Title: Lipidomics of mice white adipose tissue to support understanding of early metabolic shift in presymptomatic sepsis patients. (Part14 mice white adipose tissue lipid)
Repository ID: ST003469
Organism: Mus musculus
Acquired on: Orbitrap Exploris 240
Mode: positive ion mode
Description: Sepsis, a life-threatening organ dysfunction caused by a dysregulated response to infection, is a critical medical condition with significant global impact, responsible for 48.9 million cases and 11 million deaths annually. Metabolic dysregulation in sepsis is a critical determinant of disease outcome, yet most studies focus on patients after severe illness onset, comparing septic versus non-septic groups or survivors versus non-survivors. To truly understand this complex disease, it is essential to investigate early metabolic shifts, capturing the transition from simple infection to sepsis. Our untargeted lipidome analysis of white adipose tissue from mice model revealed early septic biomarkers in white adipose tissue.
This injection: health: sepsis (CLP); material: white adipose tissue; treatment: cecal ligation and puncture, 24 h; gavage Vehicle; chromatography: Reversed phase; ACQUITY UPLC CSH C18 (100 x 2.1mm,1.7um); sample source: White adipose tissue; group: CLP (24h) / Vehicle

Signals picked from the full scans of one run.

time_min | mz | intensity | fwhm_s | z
13.76 | 724.607 | 6.3e5 | 6 | -
13.76 | 1284.275 | 6.1e5 | 21 | -
13.76 | 240.096 | 5.5e5 | 33 | -
13.77 | 725.511 | 8.3e6 | 4 | 1
13.77 | 683.497 | 3.0e6 | 3 | 1
13.77 | 341.306 | 2.7e6 | 5 | -
13.77 | 690.603 | 2.4e6 | 4 | 1
13.77 | 228.105 | 6.8e5 | 18 | -
13.77 | 1298.344 | 6.2e5 | 7 | -
13.77 | 679.603 | 6.0e5 | 5 | -
13.77 | 817.688 | 4.6e5 | 4 | -
13.78 | 688.584 | 3.2e6 | 5 | 1
13.78 | 203.086 | 1.9e6 | 7 | -
13.78 | 1233.093 | 1.8e6 | 4 | 1
13.78 | 980.333 | 1.6e6 | 3 | 1
13.78 | 1330.076 | 1.2e6 | 3 | 1
13.78 | 653.572 | 9.2e5 | 3 | 1
13.78 | 1446.160 | 7.1e5 | 4 | 1
13.78 | 1286.272 | 5.5e5 | 16 | 1
13.78 | 1296.340 | 5.0e5 | 10 | -
13.79 | 1135.254 | 5.9e6 | 4 | -
13.79 | 681.484 | 2.4e6 | 17 | -
13.79 | 693.566 | 2.1e6 | 4 | 1
13.79 | 1288.065 | 1.9e6 | 3 | 1
13.79 | 1132.276 | 1.2e6 | 3 | -
13.79 | 866.662 | 1.1e6 | 5 | 1
13.79 | 889.234 | 1.0e6 | 3 | -
13.79 | 1301.021 | 7.1e5 | 4 | 1
13.80 | 1259.110 | 6.0e6 | 3 | 1
13.80 | 1241.175 | 2.5e6 | 8 | -
13.80 | 552.571 | 2.3e6 | 3 | 1
13.80 | 688.611 | 2.2e6 | 3 | -
13.80 | 764.639 | 2.2e6 | 7 | 1
13.80 | 1280.039 | 2.0e6 | 4 | 1
13.80 | 705.501 | 1.9e6 | 8 | -
13.80 | 714.602 | 1.5e6 | 3 | 1
13.80 | 1327.041 | 1.5e6 | 3 | -
13.80 | 682.580 | 1.3e6 | 4 | 1
13.80 | 665.460 | 9.8e5 | 16 | -
13.80 | 891.232 | 9.0e5 | 3 | -
13.80 | 1326.035 | 8.8e5 | 3 | -
13.80 | 371.241 | 7.2e5 | 10 | -
13.80 | 1295.998 | 5.8e5 | 4 | -
13.80 | 998.288 | 5.4e5 | 7 | -
13.80 | 625.660 | 5.1e5 | 3 | -
13.81 | 694.635 | 5.0e6 | 5 | 1
13.81 | 652.587 | 1.0e6 | 11 | -
13.81 | 933.742 | 9.0e5 | 4 | 1
13.81 | 936.750 | 8.0e5 | 8 | -
13.81 | 720.463 | 6.5e5 | 5 | -
13.81 | 689.520 | 5.4e5 | 5 | -
13.81 | 701.485 | 5.4e5 | 6 | -
13.83 | 666.566 | 4.0e6 | 12 | -
13.83 | 1059.256 | 1.7e6 | 4 | 1
13.83 | 1058.255 | 1.4e6 | 9 | -
13.83 | 712.519 | 1.1e6 | 5 | -
13.83 | 748.585 | 9.9e5 | 3 | 1
13.83 | 300.145 | 8.5e5 | 16 | -
13.83 | 728.501 | 5.0e5 | 7 | -
13.84 | 711.514 | 1.4e6 | 8 | -
13.84 | 706.501 | 1.3e6 | 7 | 1
13.84 | 622.577 | 7.9e5 | 8 | -
13.84 | 773.483 | 7.0e5 | 4 | -
13.85 | 774.601 | 2.0e6 | 4 | 1
13.85 | 868.678 | 5.2e5 | 4 | -
13.86 | 594.582 | 6.3e6 | 4 | 1
13.86 | 1232.272 | 4.9e6 | 4 | 1
13.86 | 576.572 | 2.8e6 | 4 | 1
13.86 | 620.598 | 2.5e6 | 5 | -
13.86 | 667.669 | 1.9e6 | 3 | 1
13.86 | 790.659 | 1.4e6 | 3 | 1
13.86 | 784.647 | 1.3e6 | 3 | -
13.86 | 616.564 | 1.2e6 | 3 | -
13.86 | 1086.160 | 9.4e5 | 3 | 1
13.86 | 1278.222 | 8.8e5 | 3 | 1
13.86 | 795.612 | 8.7e5 | 4 | -
13.86 | 1205.241 | 6.7e5 | 4 | 1
13.86 | 846.719 | 6.6e5 | 5 | 1
13.86 | 1237.103 | 5.5e5 | 3 | -
13.86 | 1204.240 | 5.3e5 | 3 | -
13.86 | 1220.254 | 4.8e5 | 3 | -
13.87 | 1236.177 | 8.1e6 | 8 | 1
13.87 | 1292.239 | 7.1e6 | 4 | 1
13.87 | 1176.210 | 6.6e6 | 6 | 1
13.87 | 1076.286 | 3.5e6 | 4 | -
13.87 | 1131.350 | 1.9e6 | 3 | -
13.87 | 1130.349 | 1.6e6 | 3 | -
13.87 | 1078.285 | 1.5e6 | 4 | -
13.87 | 1242.174 | 1.1e6 | 8 | -
13.87 | 733.537 | 1.1e6 | 3 | -
13.87 | 1133.348 | 1.0e6 | 3 | -
13.87 | 1264.204 | 8.9e5 | 3 | 1
13.87 | 770.630 | 7.6e5 | 3 | -
13.87 | 1324.322 | 5.5e5 | 4 | 1
13.87 | 837.681 | 4.3e5 | 3 | -
13.88 | 815.699 | 7.7e6 | 5 | 1
13.88 | 578.587 | 6.7e6 | 3 | 1
13.88 | 728.582 | 6.0e6 | 3 | 1
13.88 | 810.682 | 1.7e6 | 3 | 1
13.88 | 628.553 | 1.2e6 | 6 | -
13.88 | 842.663 | 1.0e6 | 5 | 1
13.88 | 1268.262 | 8.0e5 | 5 | 1
13.88 | 714.640 | 5.6e5 | 3 | -
13.89 | 341.305 | 6.6e6 | 4 | 1
13.89 | 337.274 | 6.0e6 | 4 | 1
13.89 | 651.676 | 2.9e6 | 4 | 1
13.89 | 1444.382 | 1.0e6 | 3 | 1
13.89 | 263.237 | 9.2e5 | 4 | -
13.89 | 596.562 | 8.2e5 | 5 | 1
13.89 | 922.770 | 7.2e5 | 5 | 1
13.89 | 739.552 | 5.9e5 | 8 | -
13.90 | 706.635 | 8.6e6 | 4 | 1
13.90 | 1026.193 | 7.0e6 | 4 | 1
13.90 | 692.582 | 6.9e6 | 10 | 1
13.90 | 629.550 | 6.4e6 | 4 | 1
13.90 | 789.684 | 4.6e6 | 4 | 1
13.90 | 647.562 | 3.8e6 | 4 | 1
13.90 | 720.650 | 3.1e6 | 4 | 1
13.90 | 784.667 | 2.8e6 | 3 | 1
13.90 | 748.645 | 2.2e6 | 5 | -
13.90 | 667.569 | 1.9e6 | 10 | 1
13.90 | 367.321 | 1.8e6 | 4 | 1
13.90 | 722.627 | 1.6e6 | 5 | 1
13.90 | 950.802 | 1.0e6 | 5 | 1
13.90 | 1083.257 | 9.5e5 | 3 | 1
13.90 | 1082.254 | 8.6e5 | 3 | -
13.90 | 731.513 | 6.2e5 | 4 | -
13.90 | 678.603 | 5.1e5 | 6 | -
13.90 | 1285.274 | 4.6e5 | 6 | -
13.91 | 730.598 | 9.0e6 | 4 | 1
13.91 | 1316.091 | 4.1e6 | 3 | 1
13.91 | 754.598 | 1.4e6 | 3 | 1
13.91 | 735.554 | 1.1e6 | 6 | -
13.91 | 1443.257 | 1.1e6 | 18 | 1
13.91 | 772.645 | 1.0e6 | 6 | 1
13.91 | 699.256 | 8.5e5 | 5 | 1
13.91 | 765.578 | 6.8e5 | 24 | -
13.91 | 806.647 | 5.6e5 | 3 | -
13.91 | 751.526 | 4.5e5 | 5 | -
13.92 | 719.702 | 6.0e6 | 3 | 1
13.92 | 628.603 | 5.3e6 | 4 | 1
13.92 | 1289.132 | 1.2e6 | 3 | -
13.92 | 758.631 | 1.2e6 | 7 | 1
13.92 | 698.255 | 1.1e6 | 4 | -
13.92 | 727.498 | 4.4e5 | 4 | -
13.92 | 824.619 | 4.3e5 | 6 | -
13.94 | 668.595 | 5.5e6 | 3 | 1
13.94 | 1315.148 | 1.0e6 | 3 | -
13.94 | 684.570 | 8.8e5 | 4 | -
13.94 | 705.688 | 8.7e5 | 3 | -
13.95 | 1074.287 | 4.6e6 | 4 | 1
13.95 | 1130.350 | 2.7e6 | 4 | 1
13.95 | 603.590 | 2.4e6 | 3 | 1
13.95 | 827.701 | 1.3e6 | 5 | 1
13.95 | 1186.314 | 1.1e6 | 3 | 1
13.95 | 708.611 | 9.3e5 | 5 | -
13.95 | 299.062 | 9.0e5 | 5 | -
13.95 | 723.532 | 8.2e5 | 4 | -
13.95 | 1310.194 | 6.5e5 | 4 | 1
13.96 | 1262.384 | 7.3e6 | 4 | 1
13.96 | 642.580 | 4.2e6 | 4 | 1
13.96 | 693.687 | 4.0e6 | 4 | 1
13.96 | 602.587 | 3.1e6 | 5 | -
13.96 | 1261.373 | 2.9e6 | 4 | -
13.96 | 1221.163 | 2.6e6 | 3 | 1
13.96 | 1221.532 | 2.5e6 | 3 | -
13.96 | 1221.199 | 2.5e6 | 3 | -
13.96 | 1133.350 | 1.7e6 | 4 | 1
13.96 | 1241.274 | 1.6e6 | 4 | 1
13.96 | 359.028 | 1.3e6 | 4 | -
13.96 | 1221.492 | 1.3e6 | 3 | -
13.96 | 1176.300 | 1.2e6 | 3 | 1
13.96 | 1247.357 | 1.2e6 | 4 | -
13.96 | 1172.306 | 1.2e6 | 3 | 1
13.96 | 1224.528 | 1.0e6 | 3 | -
13.96 | 671.522 | 9.4e5 | 4 | 1
13.96 | 1079.285 | 8.8e5 | 3 | -
13.96 | 1117.336 | 6.9e5 | 11 | -
13.96 | 1206.325 | 6.5e5 | 3 | 1
13.96 | 285.010 | 6.3e5 | 5 | -
13.96 | 1367.259 | 5.7e5 | 5 | 1
13.96 | 1088.323 | 5.4e5 | 3 | -
13.96 | 305.092 | 5.3e5 | 3 | -
13.96 | 679.672 | 5.3e5 | 5 | -
13.96 | 305.591 | 5.1e5 | 3 | -
13.96 | 684.203 | 5.1e5 | 16 | 1
13.96 | 305.342 | 4.7e5 | 3 | -
13.96 | 1086.324 | 4.7e5 | 3 | -
13.96 | 305.581 | 4.6e5 | 3 | -
13.97 | 1190.315 | 3.2e6 | 5 | 1
13.97 | 1137.252 | 1.7e6 | 6 | -
13.97 | 355.070 | 1.2e6 | 6 | 1
13.97 | 1116.244 | 1.1e6 | 5 | 1
13.97 | 764.574 | 1.1e6 | 28 | -
13.97 | 1185.306 | 7.8e5 | 3 | -
13.97 | 1162.284 | 7.1e5 | 5 | 1
13.97 | 658.554 | 6.6e5 | 3 | -
13.97 | 268.978 | 6.2e5 | 5 | -
13.97 | 1236.361 | 5.0e5 | 3 | -
13.97 | 610.625 | 4.6e5 | 29 | -
13.97 | 445.120 | 4.5e5 | 16 | -
13.98 | 823.667 | 2.6e6 | 5 | 1
13.98 | 1384.288 | 1.8e6 | 10 | -
13.98 | 833.709 | 9.9e5 | 5 | 1
13.98 | 1442.257 | 9.0e5 | 14 | -
13.98 | 1387.290 | 6.6e5 | 7 | 1
13.99 | 1327.227 | 2.6e6 | 6 | 1
13.99 | 1293.240 | 2.4e6 | 3 | -
13.99 | 713.511 | 1.4e6 | 5 | 1
13.99 | 695.559 | 1.1e6 | 8 | 1
13.99 | 711.532 | 5.1e5 | 5 | -
14.00 | 1096.399 | 5.9e6 | 3 | 1
14.00 | 740.655 | 5.5e6 | 4 | 1
14.00 | 746.629 | 3.8e6 | 3 | 1
14.00 | 739.526 | 3.6e6 | 4 | 1
14.00 | 1068.366 | 3.2e6 | 3 | 1
14.00 | 708.512 | 2.4e6 | 19 | -
14.00 | 697.538 | 2.2e6 | 6 | 1
14.00 | 1236.176 | 2.2e6 | 3 | 1
14.00 | 690.603 | 2.1e6 | 7 | 1
14.00 | 709.515 | 1.8e6 | 5 | 1
14.00 | 1082.371 | 1.8e6 | 3 | 1
14.00 | 688.588 | 1.6e6 | 4 | 1
14.00 | 722.646 | 1.5e6 | 3 | 1
14.00 | 1081.362 | 1.0e6 | 3 | -
14.00 | 693.544 | 9.8e5 | 4 | 1
14.00 | 818.225 | 7.5e5 | 3 | 1
14.00 | 1041.192 | 7.2e5 | 3 | -
14.00 | 813.744 | 6.7e5 | 3 | -
14.00 | 1241.174 | 5.7e5 | 3 | -
14.01 | 723.556 | 5.2e6 | 4 | 1
14.01 | 774.661 | 4.9e6 | 4 | 1
14.01 | 1056.276 | 4.0e6 | 3 | 1
14.01 | 760.645 | 3.1e6 | 4 | 1
14.01 | 1114.341 | 1.6e6 | 3 | 1
14.01 | 1113.340 | 1.4e6 | 3 | -
14.01 | 1112.338 | 1.3e6 | 3 | -
14.01 | 749.646 | 1.2e6 | 5 | 1
14.01 | 605.511 | 9.1e5 | 4 | 1
14.01 | 1446.257 | 8.0e5 | 12 | 1
14.01 | 750.559 | 7.4e5 | 33 | -
14.01 | 600.556 | 4.9e5 | 3 | -
14.02 | 564.644 | 3.9e6 | 4 | 1
14.02 | 722.528 | 1.9e6 | 24 | -
14.02 | 744.686 | 6.2e5 | 4 | 1
14.02 | 1391.192 | 4.4e5 | 8 | 1
14.03 | 860.326 | 5.2e6 | 3 | 1
14.04 | 628.551 | 3.0e6 | 8 | 1
14.04 | 633.507 | 1.2e6 | 7 | 1
14.04 | 684.613 | 1.2e6 | 9 | 1
14.04 | 650.572 | 8.9e5 | 4 | 1
14.04 | 670.599 | 7.9e5 | 7 | 1
14.04 | 686.441 | 4.6e5 | 16 | -
14.05 | 1232.273 | 5.7e6 | 4 | 1
14.05 | 626.572 | 5.3e6 | 4 | 1
14.05 | 631.528 | 4.9e6 | 4 | 1
14.05 | 1130.349 | 2.7e6 | 5 | 1
14.05 | 647.502 | 1.8e6 | 4 | 1
14.05 | 1204.240 | 1.3e6 | 4 | 1
14.05 | 1218.254 | 1.1e6 | 4 | 1
14.05 | 776.653 | 1.0e6 | 5 | 1
14.05 | 1221.259 | 8.9e5 | 5 | 1
14.05 | 1140.734 | 7.8e5 | 4 | 1
14.05 | 591.535 | 7.7e5 | 5 | 1
14.05 | 668.620 | 6.9e5 | 4 | 1
14.05 | 1102.318 | 6.3e5 | 5 | 1
14.05 | 655.529 | 6.1e5 | 4 | -
14.07 | 1074.287 | 3.6e6 | 5 | 1
14.07 | 676.587 | 8.1e5 | 3 | 1
14.07 | 831.694 | 7.6e5 | 5 | 1
14.07 | 1118.333 | 5.7e5 | 5 | 1
14.07 | 681.544 | 4.7e5 | 3 | -
14.08 | 735.554 | 8.3e5 | 4 | -
14.08 | 751.525 | 5.3e5 | 4 | -
14.09 | 730.598 | 2.4e6 | 4 | 1
14.09 | 593.598 | 1.3e6 | 5 | 1
14.09 | 666.687 | 1.3e6 | 5 | 1
14.09 | 694.635 | 8.3e5 | 5 | 1
14.09 | 786.660 | 7.5e5 | 5 | -
14.09 | 649.479 | 5.6e5 | 7 | 1
14.09 | 758.629 | 5.3e5 | 4 | 1
14.09 | 772.646 | 5.0e5 | 4 | 1
14.10 | 652.588 | 9.2e6 | 4 | 1
14.10 | 657.543 | 5.3e6 | 5 | 1
14.10 | 673.517 | 2.2e6 | 4 | 1
14.10 | 680.617 | 8.5e5 | 4 | 1
14.10 | 617.551 | 5.4e5 | 5 | 1
14.11 | 672.593 | 8.2e5 | 4 | 1
14.11 | 756.612 | 7.9e5 | 6 | 1
14.11 | 677.548 | 5.9e5 | 3 | -
14.12 | 698.649 | 9.6e5 | 3 | 1
14.12 | 666.640 | 7.0e5 | 4 | 1
14.12 | 269.226 | 6.7e5 | 5 | -
14.13 | 659.522 | 6.2e6 | 6 | 1
14.13 | 710.627 | 5.8e6 | 9 | 1
14.13 | 696.614 | 4.3e6 | 7 | 1
14.13 | 675.496 | 3.5e6 | 6 | 1
14.13 | 1172.306 | 3.0e6 | 4 | 1
14.13 | 1145.274 | 9.6e5 | 3 | 1
14.13 | 685.436 | 8.6e5 | 16 | -
14.13 | 1144.274 | 8.0e5 | 4 | -
14.13 | 1158.288 | 6.2e5 | 4 | 1
14.14 | 1206.301 | 1.2e6 | 3 | 1
14.14 | 1264.355 | 6.6e5 | 3 | 1
14.14 | 982.808 | 5.7e5 | 4 | 1
14.14 | 1262.357 | 4.9e5 | 3 | -
14.14 | 1138.251 | 4.4e5 | 5 | -
14.15 | 996.310 | 8.1e6 | 4 | 1
14.15 | 1326.228 | 1.9e6 | 12 | -
14.15 | 1134.254 | 9.5e5 | 6 | -
14.15 | 1190.313 | 9.0e5 | 5 | 1
14.16 | 1382.290 | 1.3e6 | 9 | 1
14.16 | 1385.289 | 1.2e6 | 11 | 1
14.16 | 608.598 | 9.5e5 | 4 | 1
14.16 | 740.640 | 6.2e5 | 5 | -
14.16 | 1323.076 | 5.5e5 | 4 | -
14.16 | 739.554 | 4.7e5 | 9 | 1
14.18 | 1176.210 | 8.5e6 | 4 | 1
14.18 | 1233.273 | 5.7e6 | 3 | 1
14.18 | 1232.272 | 4.4e6 | 3 | -
14.18 | 678.603 | 1.7e6 | 5 | 1
14.18 | 690.604 | 9.3e5 | 3 | -
14.18 | 721.612 | 7.4e5 | 6 | -
14.18 | 758.604 | 5.7e5 | 5 | 1
14.18 | 654.594 | 5.7e5 | 3 | -
14.19 | 1348.085 | 5.8e6 | 3 | 1
14.19 | 832.240 | 4.8e6 | 3 | 1
14.19 | 1323.322 | 1.1e6 | 3 | 1
14.19 | 694.598 | 1.1e6 | 5 | 1
14.19 | 723.531 | 8.7e5 | 11 | -
14.19 | 592.603 | 8.7e5 | 3 | -
14.19 | 803.699 | 8.7e5 | 6 | 1
14.19 | 1224.300 | 8.6e5 | 3 | 1
14.19 | 1320.090 | 8.5e5 | 3 | 1
14.19 | 1322.320 | 8.3e5 | 3 | -
14.19 | 1364.058 | 8.2e5 | 3 | -
14.19 | 798.682 | 7.0e5 | 3 | -
14.19 | 648.628 | 5.2e5 | 7 | 1
14.20 | 1269.260 | 1.9e6 | 5 | -
14.20 | 1281.366 | 9.4e5 | 8 | 1
14.20 | 888.303 | 7.9e5 | 3 | 1
14.20 | 407.316 | 7.3e5 | 5 | -
14.21 | 1374.102 | 4.0e6 | 4 | 1
14.21 | 966.226 | 3.6e6 | 3 | 1
14.21 | 816.300 | 2.2e6 | 3 | 1
14.21 | 766.654 | 1.3e6 | 5 | 1
14.21 | 771.611 | 6.6e5 | 7 | -
14.21 | 575.502 | 6.2e5 | 4 | -
14.21 | 622.613 | 6.0e5 | 5 | -
14.22 | 1259.329 | 7.6e5 | 3 | 1
14.22 | 355.070 | 6.2e5 | 5 | -
14.22 | 537.535 | 5.4e5 | 6 | -
14.22 | 227.449 | 4.7e5 | 6 | -
14.22 | 299.062 | 4.6e5 | 7 | -
14.23 | 202.078 | 7.1e6 | 5 | 1
14.23 | 1336.401 | 5.5e6 | 4 | 1
14.23 | 1322.395 | 5.4e6 | 4 | 1
14.23 | 1296.566 | 1.7e6 | 3 | 1
14.23 | 1295.163 | 1.4e6 | 3 | 1
14.23 | 1294.565 | 1.3e6 | 3 | -
14.23 | 203.086 | 1.3e6 | 5 | -
14.23 | 1140.733 | 1.2e6 | 3 | 1
14.23 | 720.614 | 1.1e6 | 5 | -
14.23 | 841.715 | 8.1e5 | 5 | 1
14.23 | 1321.378 | 7.3e5 | 5 | -
14.23 | 1280.363 | 6.5e5 | 8 | -
14.23 | 818.664 | 5.2e5 | 5 | 1
14.23 | 409.332 | 4.6e5 | 3 | -
14.23 | 283.175 | 4.5e5 | 15 | -
14.24 | 634.614 | 6.5e6 | 4 | 1
14.24 | 1400.118 | 4.8e6 | 3 | 1
14.24 | 1335.391 | 2.3e6 | 5 | -
14.24 | 1315.293 | 1.8e6 | 5 | 1
14.24 | 707.703 | 1.7e6 | 5 | 1
14.24 | 617.607 | 1.4e6 | 3 | -
14.24 | 937.749 | 4.8e5 | 7 | -
14.24 | 440.358 | 4.7e5 | 16 | -
14.24 | 624.237 | 4.4e5 | 24 | -
14.24 | 728.490 | 4.3e5 | 6 | -
14.25 | 837.682 | 5.9e6 | 5 | 1
14.25 | 753.543 | 4.1e6 | 5 | 1
14.25 | 616.603 | 2.0e6 | 3 | -
14.25 | 656.594 | 1.4e6 | 3 | -
14.25 | 905.667 | 9.3e5 | 5 | -
14.25 | 1426.133 | 8.4e5 | 3 | -
14.25 | 797.627 | 6.9e5 | 4 | -
14.25 | 1358.314 | 5.4e5 | 3 | -
14.26 | 788.676 | 6.4e6 | 5 | 1
14.26 | 737.574 | 5.4e6 | 4 | 1
14.26 | 774.661 | 4.1e6 | 5 | 1
14.26 | 760.645 | 4.0e6 | 5 | 1
14.26 | 853.654 | 6.2e5 | 3 | -
14.27 | 1308.092 | 2.2e6 | 3 | 1
14.27 | 792.671 | 1.4e6 | 7 | 1
14.27 | 1334.108 | 9.9e5 | 4 | 1
14.28 | 884.734 | 1.2e6 | 6 | 1
14.28 | 844.678 | 8.1e5 | 5 | 1
14.28 | 889.690 | 7.1e5 | 4 | -
14.28 | 926.742 | 5.7e5 | 12 | 1
14.28 | 800.677 | 5.1e5 | 5 | -
